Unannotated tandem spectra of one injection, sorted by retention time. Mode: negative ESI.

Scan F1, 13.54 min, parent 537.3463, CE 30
>50%: 217.0027
10-50%: 59.0137 61.9883 374.9920
<10%: 174.9923 220.9958 477.3258

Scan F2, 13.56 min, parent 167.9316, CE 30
>50%: 61.9883 76.9700 82.9541 149.0094
10-50%: 84.9512 94.9806 125.0971 150.9886
<10%: 74.9905 77.9696 93.0012 150.0088 151.0056 153.0065 166.0506

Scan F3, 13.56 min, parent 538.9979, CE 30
>50%: 217.0027
10-50%: 59.0137 61.9883 374.9919
<10%: 174.9922 218.0060 375.9954

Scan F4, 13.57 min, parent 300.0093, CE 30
>50%: 59.0138 217.0028
10-50%: 174.9923
<10%: 218.0061

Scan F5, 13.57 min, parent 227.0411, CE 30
>50%: 59.0138
<10%: 167.0198

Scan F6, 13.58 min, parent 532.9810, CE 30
>50%: 217.0028
10-50%: 59.0137 61.9883 374.9921
<10%: 174.9923 218.0061 375.9954

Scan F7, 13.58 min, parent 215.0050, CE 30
>50%: 59.0138 174.9922
<10%: 154.9474

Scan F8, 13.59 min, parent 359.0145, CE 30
>50%: 217.0028
10-50%: 59.0138 174.9923 201.0253
<10%: 202.0270 202.9872 218.0063

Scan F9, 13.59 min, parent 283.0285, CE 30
>50%: 201.0253
10-50%: 59.0138 202.0270
<10%: 157.0356 202.9874 203.0226 217.0027 281.2463

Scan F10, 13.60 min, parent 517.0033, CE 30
>50%: 217.0027
10-50%: 59.0137 61.9883 374.9920
<10%: 174.9923 201.0251 218.0060 359.0139

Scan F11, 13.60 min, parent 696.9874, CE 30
>50%: 217.0027
10-50%: 59.0137 61.9883 374.9921 532.9824
<10%: 174.9923 218.0057 375.9945

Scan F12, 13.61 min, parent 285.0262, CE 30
>50%: 59.0138 201.0253 283.2641
10-50%: 174.9923 202.0271 202.9874 203.0225 217.0025
<10%: 60.0169 61.9881 157.0355 160.9766 196.9946 204.0273

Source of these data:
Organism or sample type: Homo sapiens
Instrument: Thermo Q Exactive Orbitrap
Study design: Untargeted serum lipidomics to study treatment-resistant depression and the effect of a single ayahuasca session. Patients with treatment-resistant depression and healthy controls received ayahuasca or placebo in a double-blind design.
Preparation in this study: Serum (30 µL) extracted by micro-scale MTBE/methanol liquid-liquid extraction; UHPLC with C18 BEH column, Q Exactive Orbitrap, negative ESI, m/z 100-1500, resolution 70000.
Clinical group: treatment-resistant depression
Material: blood serum
Sample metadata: chromatography: Reversed phase; ACQUITY UPLC BEH C18 (50 x 2.1 mm, 1.7 µm); treatment: D
Data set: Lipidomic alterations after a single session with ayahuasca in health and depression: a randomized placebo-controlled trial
